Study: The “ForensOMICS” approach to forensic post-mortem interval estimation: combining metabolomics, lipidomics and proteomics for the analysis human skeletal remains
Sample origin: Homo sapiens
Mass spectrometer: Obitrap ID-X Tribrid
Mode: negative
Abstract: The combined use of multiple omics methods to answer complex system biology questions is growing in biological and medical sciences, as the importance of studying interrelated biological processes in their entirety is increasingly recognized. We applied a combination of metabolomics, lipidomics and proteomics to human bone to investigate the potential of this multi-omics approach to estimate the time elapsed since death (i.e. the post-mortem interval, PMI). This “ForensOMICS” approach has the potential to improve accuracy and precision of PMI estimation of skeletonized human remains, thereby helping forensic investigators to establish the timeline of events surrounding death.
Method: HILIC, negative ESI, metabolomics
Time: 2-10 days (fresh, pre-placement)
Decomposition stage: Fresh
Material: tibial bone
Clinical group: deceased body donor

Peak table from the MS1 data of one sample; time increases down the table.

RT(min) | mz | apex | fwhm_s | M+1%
2.81 | 976.283 | 4.2e4 | 9 | -
2.81 | 585.349 | 4.0e4 | 6 | -
2.81 | 1159.709 | 3.9e4 | 5 | 66
2.81 | 914.253 | 3.9e4 | 6 | -
2.81 | 560.329 | 3.2e4 | 5 | -
2.81 | 551.044 | 3.2e4 | 9 | -
2.81 | 859.532 | 3.0e4 | 4 | -
2.82 | 710.291 | 1.0e5 | 5 | 42
2.82 | 379.278 | 1.0e5 | 55 | -
2.82 | 620.323 | 1.0e5 | 6 | 42
2.82 | 846.265 | 6.8e4 | 5 | -
2.82 | 823.591 | 6.6e4 | 8 | 52
2.82 | 778.278 | 6.4e4 | 6 | 37
2.82 | 561.378 | 5.8e4 | 7 | -
2.82 | 659.545 | 5.3e4 | 5 | 42
2.82 | 773.485 | 4.7e4 | 15 | -
2.82 | 599.378 | 4.6e4 | 6 | -
2.82 | 612.389 | 4.1e4 | 9 | -
2.82 | 562.383 | 4.1e4 | 4 | -
2.82 | 409.330 | 3.9e4 | 5 | -
2.82 | 549.047 | 3.7e4 | 9 | -
2.82 | 567.086 | 3.2e4 | 14 | -
2.82 | 589.151 | 3.1e4 | 5 | -
2.82 | 657.138 | 3.0e4 | 5 | -
2.82 | 452.311 | 4.4e4 | 10 | -
2.83 | 405.302 | 1.3e5 | 11 | -
2.83 | 440.282 | 1.3e5 | 5 | -
2.83 | 659.471 | 1.1e5 | 6 | 52
2.83 | 701.592 | 8.0e4 | 5 | 60
2.83 | 827.585 | 8.0e4 | 7 | 49
2.83 | 450.297 | 7.8e4 | 5 | -
2.83 | 601.393 | 7.5e4 | 6 | -
2.83 | 469.127 | 6.7e4 | 14 | -
2.83 | 536.197 | 6.6e4 | 16 | -
2.83 | 691.477 | 6.5e4 | 8 | 45
2.83 | 477.323 | 6.3e4 | 5 | -
2.83 | 463.377 | 6.3e4 | 5 | -
2.83 | 353.162 | 5.6e4 | 5 | -
2.83 | 441.279 | 5.5e4 | 8 | -
2.83 | 438.287 | 5.4e4 | 11 | -
2.83 | 833.575 | 4.8e4 | 8 | -
2.83 | 374.130 | 4.6e4 | 4 | -
2.83 | 873.512 | 4.1e4 | 8 | -
2.83 | 761.543 | 3.3e4 | 5 | -
2.83 | 557.367 | 2.9e4 | 6 | -
2.83 | 396.205 | 2.9e4 | 4 | -
2.83 | 721.486 | 2.9e4 | 10 | -
2.84 | 564.264 | 9.6e4 | 5 | 33
2.84 | 763.573 | 8.4e4 | 11 | 72
2.84 | 772.483 | 8.4e4 | 13 | -
2.84 | 503.372 | 6.4e4 | 5 | -
2.84 | 411.268 | 6.3e4 | 9 | -
2.84 | 471.378 | 5.9e4 | 6 | -
2.84 | 775.180 | 5.6e4 | 6 | 60
2.84 | 375.255 | 4.4e4 | 10 | -
2.84 | 477.342 | 4.1e4 | 9 | -
2.84 | 423.144 | 4.0e4 | 7 | -
2.84 | 613.392 | 3.8e4 | 9 | -
2.84 | 822.578 | 3.3e4 | 8 | -
2.84 | 865.598 | 3.2e4 | 8 | -
2.84 | 795.559 | 3.2e4 | 8 | -
2.84 | 781.542 | 3.1e4 | 10 | -
2.84 | 767.490 | 2.9e4 | 9 | -
2.85 | 451.308 | 1.2e5 | 15 | -
2.85 | 439.282 | 1.2e5 | 9 | -
2.85 | 707.471 | 9.2e4 | 10 | -
2.85 | 853.601 | 8.9e4 | 7 | 57
2.85 | 483.326 | 8.7e4 | 9 | 40
2.85 | 805.620 | 8.2e4 | 10 | 73
2.85 | 683.421 | 7.3e4 | 15 | -
2.85 | 1003.669 | 6.9e4 | 6 | 55
2.85 | 591.460 | 6.9e4 | 5 | 38
2.85 | 851.585 | 6.0e4 | 9 | -
2.85 | 686.563 | 5.6e4 | 6 | -
2.85 | 723.465 | 5.4e4 | 10 | -
2.85 | 825.570 | 5.2e4 | 9 | 60
2.85 | 686.427 | 4.9e4 | 10 | -
2.85 | 377.294 | 4.5e4 | 5 | -
2.85 | 463.326 | 4.5e4 | 11 | -
2.85 | 584.391 | 4.5e4 | 6 | -
2.85 | 732.439 | 4.4e4 | 14 | -
2.85 | 577.409 | 4.1e4 | 5 | -
2.85 | 705.456 | 4.0e4 | 8 | -
2.85 | 528.290 | 3.8e4 | 8 | -
2.85 | 409.289 | 3.5e4 | 8 | -
2.85 | 591.388 | 3.3e4 | 6 | -
2.85 | 600.258 | 3.0e4 | 4 | -
2.85 | 599.327 | 2.9e4 | 14 | -
2.85 | 611.380 | 2.9e4 | 8 | -
2.86 | 564.506 | 1.5e5 | 5 | -
2.86 | 616.282 | 1.3e5 | 6 | 29
2.86 | 641.374 | 1.1e5 | 15 | -
2.86 | 683.470 | 7.8e4 | 9 | 61
2.86 | 684.269 | 6.9e4 | 6 | 41
2.86 | 743.491 | 4.8e4 | 7 | -
2.86 | 1103.015 | 4.5e4 | 5 | -
2.86 | 373.044 | 4.5e4 | 9 | -
2.86 | 537.199 | 4.0e4 | 11 | -
2.86 | 519.389 | 3.8e4 | 11 | -
2.86 | 610.265 | 3.8e4 | 6 | -
2.86 | 705.491 | 3.8e4 | 8 | -
2.86 | 499.362 | 3.7e4 | 6 | -
2.86 | 614.394 | 3.7e4 | 5 | -
2.86 | 894.645 | 3.5e4 | 6 | 82
2.86 | 807.426 | 3.1e4 | 8 | -
2.86 | 617.381 | 3.1e4 | 9 | -
2.86 | 834.579 | 3.0e4 | 10 | -
2.86 | 820.244 | 3.0e4 | 6 | -
2.86 | 751.496 | 2.9e4 | 6 | -
2.87 | 675.459 | 8.2e4 | 6 | -
2.87 | 506.323 | 6.8e4 | 6 | 39
2.87 | 377.243 | 5.4e4 | 10 | -
2.87 | 752.256 | 4.7e4 | 5 | -
2.87 | 540.365 | 4.5e4 | 8 | -
2.87 | 400.146 | 4.5e4 | 3 | -
2.87 | 1037.709 | 4.2e4 | 8 | -
2.87 | 377.248 | 4.0e4 | 10 | -
2.87 | 740.457 | 3.9e4 | 8 | -
2.87 | 475.325 | 3.5e4 | 5 | -
2.87 | 376.106 | 3.1e4 | 10 | -
2.88 | 701.477 | 1.4e5 | 11 | -
2.88 | 545.314 | 1.2e5 | 9 | 29
2.88 | 717.468 | 1.1e5 | 8 | -
2.88 | 923.502 | 1.0e5 | 5 | 58
2.88 | 627.409 | 9.9e4 | 9 | 46
2.88 | 580.528 | 8.7e4 | 4 | 41
2.88 | 537.320 | 8.7e4 | 7 | 27
2.88 | 482.332 | 8.6e4 | 8 | -
2.88 | 422.111 | 8.4e4 | 9 | -
2.88 | 718.472 | 8.2e4 | 7 | 50
2.88 | 549.298 | 8.0e4 | 6 | -
2.88 | 642.376 | 7.5e4 | 13 | 44
2.88 | 590.279 | 7.4e4 | 5 | 37
2.88 | 676.463 | 6.6e4 | 8 | -
2.88 | 377.299 | 6.5e4 | 9 | -
2.88 | 661.400 | 6.0e4 | 10 | -
2.88 | 697.447 | 5.8e4 | 7 | 61
2.88 | 615.166 | 5.7e4 | 7 | -
2.88 | 683.154 | 5.1e4 | 4 | -
2.88 | 657.456 | 5.1e4 | 8 | -
2.88 | 721.448 | 5.1e4 | 6 | -
2.88 | 586.357 | 5.0e4 | 8 | -
2.88 | 684.424 | 4.9e4 | 15 | -
2.88 | 673.446 | 4.8e4 | 7 | -
2.88 | 807.560 | 4.6e4 | 6 | -
2.88 | 687.428 | 4.5e4 | 9 | 46
2.88 | 879.577 | 4.3e4 | 7 | -
2.88 | 449.159 | 4.3e4 | 4 | -
2.88 | 406.305 | 4.3e4 | 9 | -
2.88 | 852.591 | 4.2e4 | 6 | -
2.88 | 674.448 | 4.0e4 | 5 | -
2.88 | 747.464 | 3.7e4 | 5 | -
2.88 | 1046.002 | 3.6e4 | 3 | -
2.88 | 780.562 | 3.6e4 | 7 | -
2.88 | 1035.693 | 3.5e4 | 6 | 87
2.88 | 559.383 | 3.3e4 | 9 | -
2.88 | 396.257 | 3.3e4 | 8 | -
2.88 | 417.221 | 3.3e4 | 5 | -
2.88 | 1033.677 | 3.2e4 | 3 | -
2.88 | 741.475 | 3.2e4 | 10 | -
2.88 | 713.474 | 3.2e4 | 11 | -
2.88 | 753.475 | 3.1e4 | 5 | -
2.88 | 372.274 | 3.1e4 | 10 | -
2.88 | 713.439 | 3.1e4 | 6 | -
2.88 | 881.593 | 3.0e4 | 12 | -
2.88 | 891.618 | 3.0e4 | 6 | -
2.88 | 646.423 | 2.9e4 | 3 | -
2.88 | 655.568 | 2.9e4 | 4 | -
2.89 | 702.479 | 1.5e5 | 7 | -
2.89 | 685.560 | 1.2e5 | 6 | -
2.89 | 835.590 | 1.2e5 | 9 | 71
2.89 | 699.463 | 1.0e5 | 9 | -
2.89 | 527.288 | 9.4e4 | 10 | -
2.89 | 744.489 | 8.9e4 | 8 | 39
2.89 | 395.264 | 8.8e4 | 11 | -
2.89 | 1104.969 | 8.2e4 | 5 | -
2.89 | 570.338 | 8.1e4 | 9 | -
2.89 | 439.352 | 7.7e4 | 12 | -
2.89 | 379.177 | 7.1e4 | 5 | -
2.89 | 580.384 | 7.1e4 | 6 | 32
2.89 | 397.087 | 6.6e4 | 8 | -
2.89 | 724.464 | 5.8e4 | 10 | -
2.89 | 688.389 | 5.7e4 | 17 | 68
2.89 | 742.473 | 5.7e4 | 10 | -
2.89 | 641.516 | 5.4e4 | 5 | -
2.89 | 561.301 | 5.1e4 | 7 | 30
2.89 | 585.485 | 5.0e4 | 5 | -
2.89 | 677.460 | 4.8e4 | 6 | -
2.89 | 404.290 | 4.7e4 | 10 | -
2.89 | 361.269 | 4.6e4 | 6 | -
2.89 | 905.593 | 4.2e4 | 6 | 75
2.89 | 411.205 | 4.1e4 | 5 | -
2.89 | 359.261 | 4.1e4 | 7 | -
2.89 | 1053.700 | 3.9e4 | 6 | -
2.89 | 859.587 | 3.7e4 | 5 | -
2.89 | 534.282 | 3.6e4 | 13 | -
2.89 | 1106.966 | 3.5e4 | 3 | -
2.89 | 618.383 | 3.5e4 | 9 | -
2.89 | 465.168 | 3.4e4 | 13 | -
2.89 | 453.319 | 3.4e4 | 6 | -
